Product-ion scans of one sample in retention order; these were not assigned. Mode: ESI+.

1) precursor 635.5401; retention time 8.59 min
173.097(20),
381.314(73),
618.429(5),
635.536(100)

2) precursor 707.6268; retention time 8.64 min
257.216(5),
283.225(14),
284.228(6),
408.314(4),
435.346(13),
436.347(16),
463.378(46),
464.382(100),
465.394(34),
466.397(75),
489.390(8),
490.394(13),
491.412(29),
492.415(57),
519.431(4),
520.439(9),
547.478(7),
548.477(24),
566.565(8),
576.512(7),
690.589(6)

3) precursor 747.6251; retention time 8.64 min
59.063(5),
184.072(2),
375.255(2),
376.259(2),
393.267(2),
394.270(2),
605.553(2),
606.556(20),
730.644(32),
747.615(100)

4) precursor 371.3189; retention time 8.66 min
57.077(8),
59.062(73),
71.083(8),
73.048(6),
84.079(9),
88.111(24),
101.059(33),
111.046(40),
129.054(100),
147.063(29),
241.178(7),
259.202(49),
268.982(36),
354.331(18),
355.225(41),
356.231(18),
371.321(68)

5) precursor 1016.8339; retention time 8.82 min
121.064(5),
737.564(4),
738.573(13),
781.784(1),
901.804(2),
901.827(3),
901.856(3),
919.854(32),
936.831(2),
936.873(13),
999.773(4),
999.801(3),
1016.835(100)

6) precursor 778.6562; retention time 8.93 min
88.113(3),
473.332(3),
493.428(4),
519.441(27),
521.456(69),
535.434(4),
743.622(12),
761.629(4),
778.657(100)

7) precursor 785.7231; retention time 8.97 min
184.074(7),
337.273(8),
338.280(6),
465.395(8),
466.399(10),
488.381(7),
514.394(6),
519.441(5),
520.446(12),
541.424(11),
542.428(25),
543.439(45),
544.444(100),
546.459(10),
644.640(29),
768.624(21)

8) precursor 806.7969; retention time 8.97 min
521.450(5),
535.433(6),
547.471(28),
548.476(74),
549.479(100),
735.738(8),
753.751(8),
789.650(6),
789.772(27)

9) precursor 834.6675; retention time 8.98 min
521.458(5),
535.433(16),
545.453(15),
547.471(42),
549.486(34),
561.452(65),
563.467(100),
575.505(20),
589.478(5),
591.495(15),
799.683(8),
817.692(60)

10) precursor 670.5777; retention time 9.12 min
365.320(100),
381.315(21),
399.327(4),
653.554(6),
670.576(84)

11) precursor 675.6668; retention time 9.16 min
360.352(43),
640.628(100),
675.665(17)

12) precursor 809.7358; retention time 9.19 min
88.112(1),
184.073(1),
492.411(1),
520.452(1),
521.451(1),
524.474(1),
536.434(1),
537.445(1),
538.446(1),
547.470(3),
548.474(8),
549.481(15),
550.487(18),
569.453(2),
577.518(4),
578.523(12),
792.667(2),
792.701(1),
809.724(100)

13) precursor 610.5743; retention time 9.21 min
97.101(2),
111.114(2),
237.225(4),
266.993(3),
311.261(10),
311.287(9),
313.274(3),
339.321(26),
355.068(10),
533.529(49),
561.520(4),
575.501(39),
593.537(3),
593.570(9),
593.586(2),
593.609(14),
610.573(100)

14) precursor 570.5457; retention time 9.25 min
71.051(10),
89.061(23),
129.089(5),
147.100(36),
157.091(3),
175.096(60),
535.454(3),
553.431(7),
553.506(10),
570.543(100)

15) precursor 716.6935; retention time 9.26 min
59.063(12),
575.501(31),
601.515(2),
699.588(2),
699.619(1),
716.690(100)

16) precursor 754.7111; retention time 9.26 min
88.114(11),
184.074(7),
206.190(83),
336.320(8),
371.355(7),
472.463(5),
500.371(6),
500.485(100),
511.437(5),
528.400(4),
528.506(16),
528.540(6),
542.425(4),
570.451(6),
571.462(11),
613.557(20),
613.583(5),
711.518(6),
719.682(13),
736.738(8),
737.658(6),
737.686(5),
737.741(7),
752.192(7)

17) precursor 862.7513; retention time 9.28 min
543.442(5),
547.472(15),
549.487(27),
561.451(7),
563.466(43),
573.483(6),
575.502(22),
577.518(25),
589.482(80),
591.498(61),
619.524(4),
621.486(4),
827.712(3),
845.721(64),
862.741(100)

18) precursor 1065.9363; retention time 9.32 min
149.022(8),
279.163(6),
360.349(5),
391.289(100),
547.473(8),
548.486(10),
640.623(36),
640.647(24),
675.650(14),
675.677(11),
675.688(9),
767.570(5),
767.611(8),
968.940(5),
985.848(18),
1030.964(6),
1047.840(8),
1047.914(13),
1048.865(26)

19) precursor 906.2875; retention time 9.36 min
207.034(5),
221.085(17),
266.999(5),
281.051(22),
295.103(6),
341.018(27),
355.070(70),
415.035(6),
429.089(100),
503.109(9),
547.474(9),
575.502(6),
617.552(4),
651.144(4),
889.232(9)

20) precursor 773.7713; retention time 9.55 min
311.259(6),
519.440(100),
547.473(74),
573.493(9),
737.758(11),
755.656(15),
755.768(8),
773.767(9)

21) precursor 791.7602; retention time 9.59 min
209.189(5),
237.220(8),
238.224(7),
311.257(17),
312.261(12),
491.410(7),
492.413(12),
493.424(7),
494.428(32),
519.438(78),
520.442(92),
521.448(14),
546.460(6),
547.469(82),
548.473(100),
573.487(9),
574.490(25),
576.506(6),
774.670(28),
789.177(6)

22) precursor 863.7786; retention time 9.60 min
88.112(11),
89.116(3),
548.472(1),
549.486(2),
550.491(3),
563.462(1),
575.506(1),
576.508(6),
577.513(7),
578.518(8),
589.483(1),
590.482(2),
591.498(1),
592.493(1),
603.528(1),
604.537(3),
605.545(3),
606.545(4),
762.594(1),
774.793(1),
792.804(5),
795.633(1),
795.664(1),
810.819(4),
828.820(2),
846.728(3),
846.835(12),
863.768(100)

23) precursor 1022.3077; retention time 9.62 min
59.062(2),
548.468(2),
575.511(1),
576.498(3),
577.500(2),
790.695(2),
978.569(2),
1003.850(2),
1022.314(100)

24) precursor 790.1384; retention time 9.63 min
237.223(5),
311.259(18),
491.411(9),
493.427(5),
519.441(74),
547.472(100),
549.493(8),
573.490(5),
575.505(10),
773.667(9)

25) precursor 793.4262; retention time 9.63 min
311.259(5),
312.262(8),
313.265(5),
519.440(13),
520.446(40),
521.449(65),
522.452(43),
547.473(14),
548.476(56),
549.480(100),
550.483(74),
776.677(6)

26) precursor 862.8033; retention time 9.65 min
88.113(100),
89.116(22),
102.128(10),
547.472(28),
549.489(20),
550.494(12),
551.495(15),
562.449(4),
563.467(9),
575.505(33),
576.508(35),
577.512(62),
578.523(5),
579.522(7),
589.484(10),
591.496(16),
603.534(17),
604.538(39),
605.540(60),
791.799(4),
809.809(5),
845.716(22),
845.833(17)

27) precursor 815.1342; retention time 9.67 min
121.066(22),
184.074(13),
287.242(11),
311.253(15),
493.424(31),
495.448(15),
515.420(14),
517.429(14),
519.437(40),
521.473(13),
535.478(22),
541.408(18),
543.438(73),
544.458(16),
545.442(12),
545.463(21),
547.474(53),
548.478(13),
549.488(39),
571.467(40),
573.478(100),
573.512(14),
574.491(22),
575.504(61),
576.498(13),
779.745(14),
797.660(38),
799.691(11)

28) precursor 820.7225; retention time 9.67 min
312.262(1),
519.435(1),
520.443(3),
521.443(6),
522.448(7),
523.453(4),
545.452(1),
546.459(5),
547.463(10),
548.464(14),
549.472(11),
550.482(3),
551.488(3),
573.485(1),
574.492(5),
575.491(14),
576.496(18),
577.500(17),
578.513(4),
579.512(3),
785.693(1),
803.695(7),
818.110(1),
820.719(100)

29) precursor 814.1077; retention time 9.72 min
184.072(35),
423.304(12),
493.429(20),
517.414(15),
519.437(14),
521.435(13),
543.434(100),
547.455(11),
547.488(29),
549.496(11),
551.484(16),
551.514(12),
552.501(29),
553.490(9),
571.477(31),
573.473(29),
573.497(62),
575.506(75),
756.570(28),
760.760(23),
778.729(33),
778.783(18),
795.732(8),
795.798(14),
796.749(50),
796.799(34),
797.652(8),
797.690(20)

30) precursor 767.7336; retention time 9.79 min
468.414(4),
493.425(54),
494.429(90),
495.441(42),
496.444(72),
521.456(16),
522.460(35),
523.471(7),
524.476(17),
549.488(41),
550.491(100)

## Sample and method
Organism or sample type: Aedes albopictus
Run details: treatment: short day photoperiod (8h light:16h dark), diapause; time: 11 days post-oviposition; method: QTOF positive mode; material: eggs
Project: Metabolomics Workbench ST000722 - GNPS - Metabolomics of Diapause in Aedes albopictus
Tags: Metabolomics Workbench, ST000722, MS analysis
MassIVE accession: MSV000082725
